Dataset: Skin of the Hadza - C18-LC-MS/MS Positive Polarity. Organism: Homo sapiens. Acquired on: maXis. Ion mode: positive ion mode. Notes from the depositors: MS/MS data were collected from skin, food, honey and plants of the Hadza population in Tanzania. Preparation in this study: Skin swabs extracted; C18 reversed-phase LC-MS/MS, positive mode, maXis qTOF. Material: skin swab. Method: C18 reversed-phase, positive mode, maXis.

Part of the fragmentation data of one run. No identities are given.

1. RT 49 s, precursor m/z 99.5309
79.016 [100]
88.018 [39]
97.027 [36]

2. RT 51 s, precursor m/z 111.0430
79.019 [11]
87.002 [5]
88.024 [6]
97.029 [13]
99.015 [11]
100.030 [6]
101.041 [3]
107.126 [1]
111.045 [100]

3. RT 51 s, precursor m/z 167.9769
81.067 [16]
105.098 [15]
116.965 [25]
117.037 [19]
118.029 [19]
139.984 [20]
143.997 [16]
144.961 [34]
162.006 [21]
167.978 [100]

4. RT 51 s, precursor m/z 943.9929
194.119 [21]
556.703 [19]
571.710 [22]
572.547 [17]
630.029 [15]
675.433 [15]
676.984 [20]
708.092 [17]
823.294 [18]
943.985 [100]

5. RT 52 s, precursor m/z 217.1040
102.073 [27]
125.988 [20]
126.095 [20]
188.995 [28]
189.047 [23]
194.939 [25]
199.067 [20]
199.162 [27]
215.021 [26]
217.103 [100]

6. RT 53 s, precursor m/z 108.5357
87.003 [46]
89.505 [50]
97.627 [11]
98.511 [100]

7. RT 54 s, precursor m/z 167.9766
84.960 [53]
109.093 [21]
125.987 [22]
126.990 [22]
136.054 [22]
141.057 [35]
144.961 [38]
145.966 [26]
157.013 [30]
167.977 [100]

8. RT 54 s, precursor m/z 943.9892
186.111 [38]
339.315 [39]
413.485 [46]
439.467 [39]
635.414 [50]
686.992 [39]
786.317 [45]
804.016 [49]
839.998 [37]
943.993 [100]

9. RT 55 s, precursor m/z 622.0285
186.961 [13]
227.988 [14]
230.903 [14]
247.942 [14]
458.376 [14]
489.866 [16]
531.534 [18]
539.992 [20]
552.025 [14]
622.030 [100]

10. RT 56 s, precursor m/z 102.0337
78.911 [21]
79.018 [46]
88.023 [100]
91.025 [28]
97.027 [25]
99.851 [11]
100.028 [18]

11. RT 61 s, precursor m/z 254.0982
97.991 [66]
115.077 [62]
135.941 [51]
136.078 [68]
172.095 [100]
194.080 [61]
212.231 [52]
214.913 [51]
235.132 [49]
251.038 [51]

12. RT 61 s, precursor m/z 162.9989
101.057 [34]
116.966 [31]
118.976 [36]
121.973 [36]
125.982 [27]
139.984 [100]
140.992 [27]
143.997 [66]
144.983 [27]
151.066 [36]

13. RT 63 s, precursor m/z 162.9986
98.969 [39]
117.964 [51]
119.000 [45]
121.969 [36]
125.988 [31]
139.046 [37]
139.981 [100]
140.982 [28]
143.993 [45]
152.036 [34]

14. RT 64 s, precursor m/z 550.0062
133.964 [63]
242.094 [79]
293.884 [62]
442.474 [60]
455.012 [60]
507.385 [63]
527.000 [100]
527.482 [63]
528.007 [71]
528.992 [61]

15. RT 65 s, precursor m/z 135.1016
87.891 [5]
89.058 [54]
99.988 [38]
123.033 [13]
135.099 [100]

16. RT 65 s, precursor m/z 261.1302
114.064 [31]
143.107 [29]
162.970 [27]
177.083 [24]
199.100 [27]
221.039 [34]
228.004 [25]
243.033 [24]
245.063 [25]
261.131 [100]

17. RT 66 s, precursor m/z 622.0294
267.939 [15]
287.945 [15]
308.959 [14]
362.958 [19]
476.002 [21]
496.051 [14]
540.011 [20]
583.118 [15]
591.023 [16]
622.028 [100]

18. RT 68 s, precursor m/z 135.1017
89.058 [34]
115.977 [22]
116.003 [34]
123.024 [38]
124.999 [29]
135.099 [100]

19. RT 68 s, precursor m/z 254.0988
87.043 [78]
151.093 [77]
169.023 [71]
175.094 [95]
195.100 [100]
204.998 [68]
211.988 [95]
223.999 [81]
224.097 [70]
238.046 [70]

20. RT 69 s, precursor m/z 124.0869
91.026 [100]
100.030 [58]
106.034 [62]
114.968 [47]
124.087 [75]

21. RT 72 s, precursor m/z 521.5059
125.100 [59]
186.983 [62]
254.972 [66]
299.064 [76]
390.905 [63]
398.068 [71]
449.335 [55]
479.002 [100]
498.491 [71]
507.507 [71]

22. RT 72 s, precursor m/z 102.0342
79.016 [65]
84.961 [61]
87.962 [23]
88.022 [56]
89.023 [55]
91.026 [8]
93.094 [18]
97.029 [100]
97.099 [17]
100.027 [19]

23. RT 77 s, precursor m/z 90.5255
79.018 [79]
79.904 [7]
83.012 [14]
87.942 [13]
88.023 [100]
88.040 [17]
88.098 [12]

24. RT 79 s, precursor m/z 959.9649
448.765 [65]
490.919 [73]
493.066 [77]
706.510 [66]
707.747 [100]
760.448 [81]
871.938 [55]
957.967 [94]
958.014 [80]
959.974 [52]

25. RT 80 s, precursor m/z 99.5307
87.005 [41]
90.021 [52]
97.028 [100]
97.985 [35]

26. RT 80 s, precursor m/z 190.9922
87.043 [33]
107.954 [31]
125.987 [35]
130.088 [30]
132.042 [24]
139.980 [27]
143.998 [27]
149.965 [36]
166.981 [27]
167.977 [100]

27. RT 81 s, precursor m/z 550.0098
115.961 [100]
151.005 [52]
342.855 [49]
357.133 [55]
432.944 [52]
461.937 [60]
520.005 [52]
526.012 [68]
529.016 [61]
547.508 [52]

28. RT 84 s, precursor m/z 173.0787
114.094 [46]
116.960 [41]
120.089 [48]
128.023 [42]
132.006 [44]
144.961 [51]
145.957 [44]
153.062 [50]
164.102 [46]
173.077 [100]

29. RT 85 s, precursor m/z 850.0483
192.143 [14]
236.959 [19]
245.941 [13]
252.009 [14]
451.958 [15]
523.945 [12]
675.980 [24]
808.005 [100]
809.007 [21]
850.049 [60]

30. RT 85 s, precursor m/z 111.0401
87.005 [100]
88.022 [42]
91.022 [41]
96.009 [38]
97.029 [70]
98.016 [38]
102.031 [51]
105.017 [66]
106.011 [18]
108.033 [45]

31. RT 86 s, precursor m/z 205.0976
139.978 [32]
146.062 [86]
163.941 [35]
164.997 [27]
172.100 [31]
181.026 [28]
181.055 [31]
188.072 [100]
189.074 [26]
205.096 [68]

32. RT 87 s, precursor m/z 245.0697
134.943 [62]
135.068 [81]
181.982 [67]
186.116 [100]
202.093 [64]
202.976 [66]
204.927 [75]
217.078 [95]
224.148 [64]
225.997 [55]

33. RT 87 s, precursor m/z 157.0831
95.974 [34]
97.064 [33]
106.989 [45]
109.104 [15]
110.979 [42]
113.024 [16]
139.964 [8]
139.985 [14]
142.972 [23]
157.083 [100]

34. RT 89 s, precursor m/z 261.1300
84.958 [59]
130.071 [53]
171.090 [78]
219.032 [54]
221.037 [100]
221.998 [61]
227.134 [52]
238.979 [62]
256.877 [56]
261.132 [77]

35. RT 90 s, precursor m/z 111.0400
79.017 [83]
87.005 [37]
87.998 [29]
88.022 [37]
96.009 [35]
97.031 [77]
99.015 [41]
100.025 [36]
108.043 [32]
111.043 [100]

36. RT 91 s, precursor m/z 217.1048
115.979 [29]
123.084 [42]
157.094 [35]
162.005 [28]
174.939 [27]
176.938 [33]
199.131 [61]
199.165 [27]
200.069 [27]
217.106 [100]

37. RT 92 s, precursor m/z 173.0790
84.960 [38]
97.999 [46]
116.964 [34]
132.004 [34]
144.044 [35]
150.017 [43]
155.106 [56]
155.971 [41]
159.974 [32]
173.078 [100]

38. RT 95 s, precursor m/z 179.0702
115.109 [59]
117.056 [58]
132.002 [100]
139.053 [62]
143.110 [76]
150.010 [79]
159.085 [59]
162.010 [66]
167.056 [80]
173.794 [64]

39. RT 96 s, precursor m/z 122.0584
79.015 [32]
88.022 [41]
92.057 [20]
102.035 [66]
104.006 [100]
111.044 [55]
122.060 [73]

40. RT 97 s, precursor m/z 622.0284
143.105 [18]
213.008 [20]
229.960 [18]
289.957 [20]
323.093 [18]
332.789 [20]
338.310 [18]
413.989 [19]
455.989 [20]
622.029 [100]

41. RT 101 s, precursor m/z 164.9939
84.960 [65]
118.087 [64]
118.940 [69]
140.980 [45]
141.981 [100]
142.082 [47]
146.999 [41]
147.979 [48]
148.105 [55]
149.082 [54]

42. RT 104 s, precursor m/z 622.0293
130.087 [13]
139.116 [13]
214.971 [12]
252.903 [12]
363.997 [12]
404.407 [12]
514.165 [17]
523.030 [12]
539.996 [18]
622.028 [100]

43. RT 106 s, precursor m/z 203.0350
109.100 [56]
113.969 [41]
139.985 [85]
144.000 [39]
144.063 [35]
162.004 [100]
162.993 [34]
171.037 [58]
172.001 [67]
199.024 [38]

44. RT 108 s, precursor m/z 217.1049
127.042 [19]
141.091 [15]
154.995 [14]
174.096 [15]
176.929 [23]
183.022 [17]
183.101 [21]
191.045 [15]
194.937 [14]
217.106 [100]

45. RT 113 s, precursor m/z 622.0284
247.992 [17]
289.944 [19]
299.136 [14]
337.075 [16]
384.021 [15]
457.991 [14]
476.009 [15]
566.281 [16]
580.851 [15]
622.026 [100]

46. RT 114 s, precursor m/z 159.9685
97.969 [100]
113.096 [60]
131.973 [58]
132.060 [85]
138.027 [77]
139.048 [62]
140.053 [60]
141.100 [60]
141.961 [55]
143.067 [60]

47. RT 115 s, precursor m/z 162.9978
84.958 [22]
117.037 [18]
121.971 [21]
125.986 [20]
127.073 [17]
133.067 [18]
137.993 [23]
139.981 [100]
140.039 [19]
143.992 [26]

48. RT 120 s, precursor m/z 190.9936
105.070 [20]
109.936 [21]
125.991 [19]
129.049 [20]
139.982 [37]
149.970 [38]
155.007 [20]
167.979 [100]
168.978 [29]
180.978 [19]

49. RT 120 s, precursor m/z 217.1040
85.028 [31]
113.971 [26]
175.948 [23]
176.069 [29]
185.936 [30]
188.075 [29]
190.985 [26]
201.111 [25]
212.959 [28]
217.106 [100]

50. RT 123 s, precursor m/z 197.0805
105.039 [59]
116.962 [63]
150.017 [82]
151.041 [100]
152.112 [78]
155.056 [57]
169.972 [60]
174.975 [67]
179.070 [62]
195.128 [69]

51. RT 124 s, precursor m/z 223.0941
159.972 [28]
162.060 [27]
177.009 [45]
178.037 [29]
194.942 [33]
196.991 [27]
205.930 [29]
215.129 [36]
216.961 [28]
223.093 [100]

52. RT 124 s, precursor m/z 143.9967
84.959 [100]
99.078 [86]
104.006 [44]
118.026 [44]
122.019 [48]
125.051 [47]
125.093 [55]
125.985 [29]
131.976 [40]
139.985 [40]

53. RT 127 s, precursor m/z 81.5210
79.016 [21]
79.892 [100]

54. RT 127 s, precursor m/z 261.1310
84.964 [18]
143.107 [21]
172.060 [20]
181.055 [19]
186.052 [19]
201.018 [19]
203.044 [19]
221.045 [20]
242.078 [21]
261.129 [100]

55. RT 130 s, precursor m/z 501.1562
101.071 [39]
183.202 [38]
267.045 [40]
279.866 [40]
387.134 [40]
465.286 [38]
468.925 [40]
474.080 [39]
482.751 [45]
501.151 [100]

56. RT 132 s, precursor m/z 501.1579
101.067 [24]
153.084 [18]
181.044 [17]
217.131 [25]
236.059 [17]
290.970 [24]
442.294 [18]
471.973 [27]
475.258 [19]
501.156 [100]

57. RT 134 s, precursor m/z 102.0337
79.017 [84]
84.962 [52]
88.025 [100]
97.028 [72]

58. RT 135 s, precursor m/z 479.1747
105.033 [63]
133.052 [64]
182.068 [62]
185.083 [72]
186.120 [72]
209.082 [97]
235.098 [100]
251.126 [76]
281.100 [61]
337.228 [74]

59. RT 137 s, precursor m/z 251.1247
93.071 [19]
99.044 [22]
140.987 [27]
153.084 [19]
161.019 [21]
191.100 [19]
192.995 [20]
228.049 [26]
228.908 [20]
251.124 [100]

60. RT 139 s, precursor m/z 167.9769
84.960 [60]
98.953 [79]
105.976 [71]
109.031 [51]
117.964 [55]
123.080 [62]
139.985 [54]
144.961 [91]
149.965 [72]
167.974 [100]

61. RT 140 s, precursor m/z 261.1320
101.874 [21]
143.015 [27]
146.094 [31]
149.101 [19]
196.999 [27]
221.956 [28]
229.080 [23]
245.163 [25]
252.060 [22]
261.131 [100]

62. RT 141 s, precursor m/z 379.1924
153.057 [9]
183.100 [9]
186.022 [10]
227.044 [10]
253.036 [10]
287.188 [10]
316.119 [15]
355.209 [10]
377.310 [9]
379.195 [100]

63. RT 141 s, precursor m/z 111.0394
88.020 [54]
90.008 [98]
97.026 [67]
99.013 [45]
100.026 [67]
105.014 [100]

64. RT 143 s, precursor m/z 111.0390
79.018 [73]
87.002 [54]
88.022 [56]
97.007 [67]
97.029 [56]
99.013 [60]
102.035 [65]
109.020 [100]
109.026 [59]
109.032 [65]

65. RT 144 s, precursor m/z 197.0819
95.051 [42]
125.060 [44]
140.050 [61]
149.057 [44]
151.037 [100]
155.075 [39]
167.031 [44]
174.989 [46]
179.073 [64]
179.111 [38]

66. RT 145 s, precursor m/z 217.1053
85.028 [49]
105.033 [42]
113.968 [37]
165.129 [45]
172.102 [51]
173.005 [49]
173.082 [42]
195.081 [49]
199.105 [38]
217.104 [100]

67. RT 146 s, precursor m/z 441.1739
174.103 [15]
265.082 [16]
279.123 [31]
285.078 [18]
342.175 [16]
352.188 [22]
361.214 [16]
423.257 [16]
439.164 [16]
441.172 [100]

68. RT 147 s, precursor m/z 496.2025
87.047 [33]
185.079 [100]
241.142 [34]
245.159 [31]
264.106 [31]
268.098 [27]
362.099 [25]
369.159 [37]
388.157 [25]
394.686 [29]

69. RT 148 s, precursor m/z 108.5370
85.054 [96]
87.001 [100]
96.008 [94]
101.013 [77]
106.038 [69]

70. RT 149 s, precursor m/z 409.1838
123.115 [20]
181.066 [18]
203.051 [19]
237.127 [18]
241.219 [19]
307.201 [22]
383.090 [21]
399.692 [19]
407.661 [20]
409.185 [100]

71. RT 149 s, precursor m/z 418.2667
133.085 [31]
195.125 [35]
206.073 [30]
257.142 [56]
354.008 [30]
385.901 [32]
401.237 [100]
401.299 [39]
407.119 [31]
418.268 [33]

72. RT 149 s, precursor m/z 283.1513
85.105 [49]
118.070 [40]
133.061 [45]
133.089 [38]
135.121 [39]
192.005 [45]
243.054 [41]
251.085 [81]
265.141 [50]
283.154 [100]

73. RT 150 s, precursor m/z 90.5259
78.969 [12]
79.015 [33]
88.023 [100]

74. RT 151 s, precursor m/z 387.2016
97.064 [42]
120.084 [42]
147.114 [42]
149.096 [48]
161.132 [63]
165.130 [46]
207.139 [100]
208.139 [45]
225.152 [52]
371.232 [71]

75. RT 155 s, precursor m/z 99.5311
79.018 [100]
88.022 [85]
97.029 [63]

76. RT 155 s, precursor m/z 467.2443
161.006 [4]
172.098 [4]
177.136 [4]
181.050 [4]
181.093 [4]
213.110 [7]
225.080 [4]
239.133 [4]
287.148 [11]
467.247 [100]

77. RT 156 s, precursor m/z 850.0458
172.097 [22]
319.940 [18]
339.939 [16]
372.030 [13]
473.089 [15]
685.509 [14]
807.999 [100]
809.007 [23]
809.015 [14]
850.046 [34]

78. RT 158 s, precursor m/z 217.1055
87.073 [18]
125.097 [25]
158.084 [24]
172.022 [22]
182.909 [20]
194.940 [21]
198.075 [20]
199.117 [23]
209.809 [20]
217.105 [100]

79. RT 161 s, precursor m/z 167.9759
84.959 [100]
95.088 [54]
97.963 [53]
105.978 [38]
126.987 [41]
128.020 [46]
139.109 [40]
139.982 [47]
149.949 [56]
167.980 [82]

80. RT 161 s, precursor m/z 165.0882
84.962 [81]
119.971 [79]
124.087 [76]
125.988 [70]
137.130 [83]
141.980 [77]
143.993 [85]
153.138 [74]
158.093 [81]
165.091 [100]

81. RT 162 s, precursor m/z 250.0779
107.047 [56]
146.029 [45]
147.071 [51]
170.017 [42]
179.073 [46]
184.061 [100]
198.988 [48]
205.089 [51]
231.118 [47]
244.024 [52]

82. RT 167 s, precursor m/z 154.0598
84.960 [11]
116.975 [11]
127.035 [15]
127.073 [9]
136.057 [9]
136.122 [9]
141.048 [9]
142.054 [9]
151.030 [15]
154.060 [100]

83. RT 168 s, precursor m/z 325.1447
115.054 [37]
169.065 [34]
175.039 [43]
189.092 [52]
190.094 [37]
241.094 [39]
289.118 [42]
297.144 [35]
307.133 [79]
325.148 [100]

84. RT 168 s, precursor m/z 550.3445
89.059 [50]
220.067 [49]
238.080 [74]
267.156 [72]
307.112 [100]
309.135 [49]
310.094 [48]
519.020 [60]
533.322 [49]
550.343 [56]

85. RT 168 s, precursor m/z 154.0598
115.005 [9]
121.044 [9]
122.048 [9]
127.034 [32]
130.051 [9]
135.089 [9]
140.977 [9]
141.055 [10]
151.038 [11]
154.060 [100]

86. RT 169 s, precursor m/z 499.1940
205.089 [12]
207.106 [10]
219.107 [9]
267.157 [8]
279.138 [9]
368.148 [11]
371.114 [16]
496.186 [13]
497.194 [8]
499.195 [100]

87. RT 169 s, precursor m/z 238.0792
130.092 [43]
133.086 [37]
176.082 [37]
180.112 [50]
189.000 [38]
194.088 [41]
198.089 [33]
220.130 [34]
222.146 [38]
238.078 [100]

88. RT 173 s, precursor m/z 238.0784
131.086 [66]
133.087 [73]
169.046 [68]
176.087 [89]
184.123 [66]
192.098 [72]
204.059 [84]
209.019 [100]
219.071 [68]
238.080 [68]

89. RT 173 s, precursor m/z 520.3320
133.085 [74]
167.115 [36]
172.100 [45]
181.006 [39]
227.169 [40]
375.149 [38]
391.988 [40]
503.304 [100]
504.308 [36]
520.329 [39]

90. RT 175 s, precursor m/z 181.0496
97.965 [54]
122.107 [38]
139.046 [36]
141.956 [77]
150.059 [40]
157.999 [36]
159.975 [46]
161.070 [42]
167.051 [38]
181.050 [100]

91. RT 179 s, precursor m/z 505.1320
204.131 [37]
209.152 [100]
248.176 [35]
271.108 [38]
281.181 [36]
283.140 [35]
285.128 [80]
335.161 [35]
385.194 [42]
505.127 [99]

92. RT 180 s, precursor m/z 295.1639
97.101 [34]
133.087 [76]
157.075 [32]
181.052 [45]
194.071 [33]
250.049 [32]
265.118 [32]
277.155 [38]
281.081 [33]
295.165 [100]

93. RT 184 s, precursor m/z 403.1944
137.069 [24]
185.117 [100]
211.069 [24]
217.088 [25]
241.069 [30]
293.114 [25]
300.084 [27]
323.125 [28]
383.144 [30]
401.155 [29]

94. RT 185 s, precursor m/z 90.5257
79.016 [26]
88.022 [100]
88.524 [28]

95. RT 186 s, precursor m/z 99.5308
77.995 [56]
88.023 [41]
96.009 [42]
97.029 [100]
98.020 [34]

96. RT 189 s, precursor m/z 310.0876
109.104 [44]
153.052 [42]
195.086 [56]
232.071 [42]
237.030 [55]
248.076 [43]
269.092 [42]
271.052 [43]
281.221 [46]
310.087 [100]

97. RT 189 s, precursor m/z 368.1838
112.089 [51]
133.107 [74]
177.120 [57]
191.148 [66]
207.110 [62]
218.127 [100]
236.140 [76]
280.159 [56]
310.095 [62]
332.977 [52]

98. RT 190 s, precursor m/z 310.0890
135.107 [41]
153.089 [42]
193.083 [42]
196.068 [63]
234.081 [47]
262.109 [40]
263.118 [40]
275.136 [39]
308.152 [57]
310.086 [100]

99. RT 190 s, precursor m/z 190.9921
87.041 [36]
130.083 [42]
149.964 [51]
167.978 [100]
168.981 [54]
172.105 [36]
174.051 [35]
175.046 [37]
181.076 [41]
188.069 [35]

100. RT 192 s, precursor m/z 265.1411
158.997 [13]
173.060 [25]
187.105 [16]
190.063 [15]
208.075 [14]
209.112 [15]
229.075 [14]
249.120 [14]
249.151 [17]
265.140 [100]
